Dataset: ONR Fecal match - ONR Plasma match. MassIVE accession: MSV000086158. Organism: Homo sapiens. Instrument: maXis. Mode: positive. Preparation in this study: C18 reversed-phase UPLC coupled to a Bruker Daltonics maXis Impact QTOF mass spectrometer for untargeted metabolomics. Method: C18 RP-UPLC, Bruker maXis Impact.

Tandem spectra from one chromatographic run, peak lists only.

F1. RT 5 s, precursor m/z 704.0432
{"peaks": [[602.024, 0.059], [644.008, 1.000], [645.014, 0.136]]}

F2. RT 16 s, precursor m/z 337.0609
{"peaks": [[132.002, 0.432], [134.019, 0.046], [138.052, 0.127], [146.018, 0.402], [160.034, 0.130], [175.044, 0.221], [178.008, 0.287], [182.040, 0.061], [189.059, 0.070], [203.076, 0.316], [204.023, 0.751], [205.027, 0.065], [217.055, 0.106], [221.050, 0.134], [221.087, 0.050], [233.050, 0.203], [235.065, 0.080], [247.064, 0.094], [261.044, 0.156], [279.055, 0.764], [280.060, 0.055], [337.061, 1.000]]}

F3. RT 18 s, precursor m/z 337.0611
{"peaks": [[103.985, 0.081], [132.002, 0.607], [134.017, 0.084], [138.052, 0.127], [146.019, 0.507], [160.034, 0.095], [175.045, 0.289], [178.008, 0.323], [182.038, 0.063], [189.062, 0.065], [203.075, 0.284], [204.023, 0.770], [217.056, 0.159], [221.049, 0.113], [221.085, 0.059], [231.051, 0.074], [233.049, 0.267], [235.064, 0.080], [261.044, 0.109], [279.055, 0.833], [317.057, 0.089], [337.061, 1.000]]}

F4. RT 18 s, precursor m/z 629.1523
{"peaks": [[315.079, 0.104], [337.061, 1.000], [338.064, 0.129]]}

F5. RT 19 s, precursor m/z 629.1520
{"peaks": [[293.096, 0.053], [315.078, 0.125], [337.062, 1.000], [338.063, 0.122], [339.068, 0.056]]}

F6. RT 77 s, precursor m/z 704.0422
{"peaks": [[602.035, 0.054], [644.009, 1.000], [645.009, 0.144]]}

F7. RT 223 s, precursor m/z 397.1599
{"peaks": [[188.033, 0.020], [361.183, 0.068], [397.160, 1.000]]}

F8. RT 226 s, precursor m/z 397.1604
{"peaks": [[361.175, 0.053], [397.160, 1.000]]}

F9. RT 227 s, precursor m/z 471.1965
{"peaks": [[108.044, 0.016], [113.020, 0.013], [156.074, 0.012], [285.129, 0.010], [311.080, 0.012], [353.091, 0.020], [435.217, 0.070], [436.217, 0.017], [471.196, 1.000]]}

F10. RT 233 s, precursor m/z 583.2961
{"peaks": [[80.948, 0.044], [405.221, 0.051], [525.292, 0.112], [526.312, 0.046], [558.025, 0.032], [583.293, 1.000]]}

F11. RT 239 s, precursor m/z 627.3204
{"peaks": [[352.967, 0.048], [542.015, 0.094], [623.026, 0.071], [624.033, 1.000], [625.041, 0.170], [627.320, 0.678]]}

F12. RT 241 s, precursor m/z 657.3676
{"peaks": [[655.277, 0.017], [657.369, 1.000]]}

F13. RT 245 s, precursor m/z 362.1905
{"peaks": [[362.188, 1.000]]}

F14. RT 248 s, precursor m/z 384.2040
{"peaks": [[89.059, 0.068], [220.133, 0.065], [295.196, 0.058], [384.203, 1.000]]}

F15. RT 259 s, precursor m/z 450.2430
{"peaks": [[177.110, 0.064], [447.229, 0.079], [450.244, 1.000]]}

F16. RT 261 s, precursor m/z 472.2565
{"peaks": [[89.060, 0.016], [133.085, 0.019], [144.076, 0.015], [177.111, 0.011], [233.073, 0.010], [272.195, 0.010], [290.211, 0.024], [353.941, 0.011], [414.247, 0.011], [469.245, 0.043], [469.751, 0.025], [470.266, 0.020], [472.257, 1.000]]}

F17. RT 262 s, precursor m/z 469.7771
{"peaks": [[133.083, 1.000], [283.146, 0.500], [468.263, 0.559]]}

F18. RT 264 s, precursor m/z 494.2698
{"peaks": [[89.060, 0.030], [177.114, 0.016], [225.114, 0.011], [332.219, 0.020], [455.186, 0.011], [491.161, 0.043], [491.265, 0.033], [492.164, 0.013], [492.296, 0.048], [494.270, 1.000]]}

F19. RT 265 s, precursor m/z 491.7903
{"peaks": [[137.055, 0.050], [453.183, 0.089], [489.161, 1.000], [490.166, 0.177]]}

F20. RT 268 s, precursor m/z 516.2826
{"peaks": [[513.283, 0.070], [516.282, 1.000]]}

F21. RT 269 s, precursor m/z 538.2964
{"peaks": [[89.057, 0.013], [133.084, 0.013], [135.079, 0.018], [144.079, 0.010], [166.093, 0.011], [173.093, 0.009], [177.108, 0.014], [209.116, 0.029], [218.953, 0.009], [262.117, 0.008], [337.091, 0.008], [535.791, 0.008], [536.303, 0.012], [538.297, 1.000]]}

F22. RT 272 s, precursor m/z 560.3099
{"peaks": [[387.212, 0.056], [557.291, 0.024], [558.298, 0.024], [560.308, 1.000]]}

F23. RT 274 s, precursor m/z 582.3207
{"peaks": [[89.061, 0.011], [133.086, 0.030], [177.111, 0.017], [579.316, 0.016], [579.815, 0.010], [580.278, 0.011], [580.316, 0.019], [582.322, 1.000]]}

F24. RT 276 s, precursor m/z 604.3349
{"peaks": [[603.326, 0.032], [604.335, 1.000], [604.834, 0.501]]}

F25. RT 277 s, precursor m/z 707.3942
{"peaks": [[644.007, 0.112], [704.374, 0.067], [705.345, 0.050], [707.397, 1.000]]}

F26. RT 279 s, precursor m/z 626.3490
{"peaks": [[478.992, 0.049], [541.011, 0.141], [623.033, 1.000], [624.035, 0.308], [626.346, 0.139]]}

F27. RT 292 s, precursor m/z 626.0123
{"peaks": [[414.299, 0.043], [541.007, 0.110], [622.029, 0.130], [623.032, 1.000], [624.033, 0.208]]}

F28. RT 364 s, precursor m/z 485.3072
{"peaks": [[482.275, 0.049], [483.297, 0.194], [485.309, 1.000]]}

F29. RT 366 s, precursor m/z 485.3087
{"peaks": [[80.946, 0.032], [482.279, 0.031], [483.291, 0.104], [485.309, 1.000]]}

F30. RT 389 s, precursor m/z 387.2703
{"peaks": [[136.920, 0.083], [154.932, 0.077], [172.945, 0.126], [387.271, 1.000]]}

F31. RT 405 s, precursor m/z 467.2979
{"peaks": [[311.934, 0.049], [373.218, 0.047], [464.271, 0.056], [465.280, 0.176], [467.298, 1.000]]}

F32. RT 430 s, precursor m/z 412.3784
{"peaks": [[102.090, 0.146], [123.114, 0.043], [255.232, 0.646], [256.232, 0.121], [272.258, 0.106], [312.290, 1.000], [313.290, 0.117], [412.379, 0.396]]}

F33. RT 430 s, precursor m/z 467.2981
{"peaks": [[465.284, 0.105], [467.297, 1.000]]}

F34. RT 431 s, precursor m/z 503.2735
{"peaks": [[443.212, 0.072], [465.279, 0.105], [467.297, 1.000], [468.302, 0.171], [469.303, 0.080]]}

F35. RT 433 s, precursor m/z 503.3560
{"peaks": [[371.164, 0.026], [467.299, 0.160], [468.301, 0.055], [503.357, 1.000]]}

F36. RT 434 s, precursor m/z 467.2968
{"peaks": [[123.120, 0.053], [385.284, 0.057], [429.339, 0.048], [465.284, 0.045], [467.298, 1.000]]}

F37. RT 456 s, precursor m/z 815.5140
{"peaks": [[304.892, 0.041], [815.512, 1.000]]}

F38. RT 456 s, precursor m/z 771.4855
{"peaks": [[175.036, 0.030], [771.487, 1.000]]}

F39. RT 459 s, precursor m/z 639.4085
{"peaks": [[315.189, 0.030], [639.406, 1.000]]}

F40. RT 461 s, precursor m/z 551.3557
{"peaks": [[315.189, 0.017], [440.215, 0.023], [548.360, 0.017], [551.356, 1.000]]}

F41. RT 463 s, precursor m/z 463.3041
{"peaks": [[80.948, 0.055], [137.095, 0.057], [165.090, 0.377], [166.094, 0.068], [171.067, 0.056], [345.235, 0.098], [463.301, 1.000]]}

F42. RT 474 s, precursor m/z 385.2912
{"peaks": [[140.072, 0.024], [297.280, 0.025], [321.213, 0.031], [324.324, 0.211], [325.328, 0.039], [337.204, 0.052], [355.214, 0.028], [385.293, 1.000]]}

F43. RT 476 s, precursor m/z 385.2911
{"peaks": [[297.279, 0.075], [324.327, 0.164], [325.336, 0.039], [385.290, 1.000]]}

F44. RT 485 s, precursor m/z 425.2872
{"peaks": [[123.043, 0.026], [281.137, 0.029], [311.294, 0.098], [313.209, 0.049], [337.207, 0.025], [355.209, 0.025], [365.193, 0.070], [367.175, 0.027], [425.287, 1.000]]}

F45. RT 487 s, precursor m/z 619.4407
{"peaks": [[125.991, 0.032], [289.943, 0.056], [329.957, 0.043], [331.954, 0.098], [333.948, 0.034], [349.968, 0.034], [351.961, 0.076], [353.960, 0.036], [373.963, 0.034], [393.971, 0.177], [395.968, 0.036], [413.979, 0.126], [415.974, 0.096], [455.986, 0.138], [457.983, 0.047], [475.992, 0.180], [477.990, 0.303], [478.986, 0.051], [540.007, 0.788], [541.005, 0.081], [558.019, 0.256], [619.439, 1.000]]}

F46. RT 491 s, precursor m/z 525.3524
{"peaks": [[262.920, 0.042], [449.283, 0.048], [522.597, 0.156], [523.600, 0.076], [525.350, 1.000]]}

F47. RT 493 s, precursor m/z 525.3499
{"peaks": [[238.116, 0.026], [319.110, 0.047], [361.230, 0.026], [375.176, 0.047], [449.284, 0.121], [450.293, 0.051], [522.597, 0.112], [523.598, 0.054], [525.351, 1.000]]}

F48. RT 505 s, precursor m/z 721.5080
{"peaks": [[519.266, 0.038], [721.508, 1.000]]}

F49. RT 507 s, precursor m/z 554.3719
{"peaks": [[283.263, 0.016], [340.325, 0.015], [550.637, 0.017], [551.633, 0.202], [552.637, 0.049], [554.372, 1.000]]}

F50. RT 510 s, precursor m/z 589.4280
{"peaks": [[519.262, 0.049], [553.346, 0.019], [587.324, 0.020], [587.550, 0.393], [589.429, 1.000]]}

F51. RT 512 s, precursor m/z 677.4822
{"peaks": [[226.950, 0.039], [677.482, 1.000]]}

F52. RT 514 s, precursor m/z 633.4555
{"peaks": [[80.949, 0.030], [343.223, 0.076], [344.226, 0.034], [346.251, 0.025], [519.253, 0.033], [631.448, 0.029], [633.456, 1.000]]}

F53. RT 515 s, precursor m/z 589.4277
{"peaks": [[140.068, 0.026], [184.134, 0.023], [345.239, 0.030], [587.548, 0.308], [589.429, 1.000]]}

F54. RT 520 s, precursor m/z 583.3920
{"peaks": [[558.013, 0.017], [580.594, 0.016], [581.374, 0.034], [583.393, 1.000]]}

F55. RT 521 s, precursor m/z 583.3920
{"peaks": [[231.056, 0.011], [283.259, 0.012], [580.607, 0.012], [581.391, 0.012], [583.394, 1.000]]}

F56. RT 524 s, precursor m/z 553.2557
{"peaks": [[298.348, 0.056], [550.630, 1.000], [551.635, 0.413], [553.256, 0.444]]}

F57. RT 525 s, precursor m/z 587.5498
{"peaks": [[138.904, 0.051], [216.918, 0.063], [343.224, 0.051], [583.891, 0.059], [584.392, 0.310], [584.900, 0.161], [585.415, 0.076], [587.551, 1.000]]}

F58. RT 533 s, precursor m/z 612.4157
{"peaks": [[283.262, 0.109], [284.273, 0.029], [295.231, 0.024], [414.291, 0.027], [609.403, 0.038], [610.394, 0.026], [610.576, 0.025], [612.414, 1.000]]}

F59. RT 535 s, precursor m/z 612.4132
{"peaks": [[237.109, 0.022], [283.265, 0.030], [284.265, 0.021], [311.296, 0.014], [389.252, 0.018], [481.241, 0.013], [593.415, 0.013], [609.394, 0.017], [610.399, 0.013], [610.582, 0.016], [612.415, 1.000]]}

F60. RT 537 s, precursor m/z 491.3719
{"peaks": [[123.042, 0.093], [145.098, 0.047], [209.078, 0.047], [211.069, 0.046], [268.140, 0.046], [269.143, 0.057], [489.299, 0.044], [489.352, 0.281], [491.370, 1.000]]}
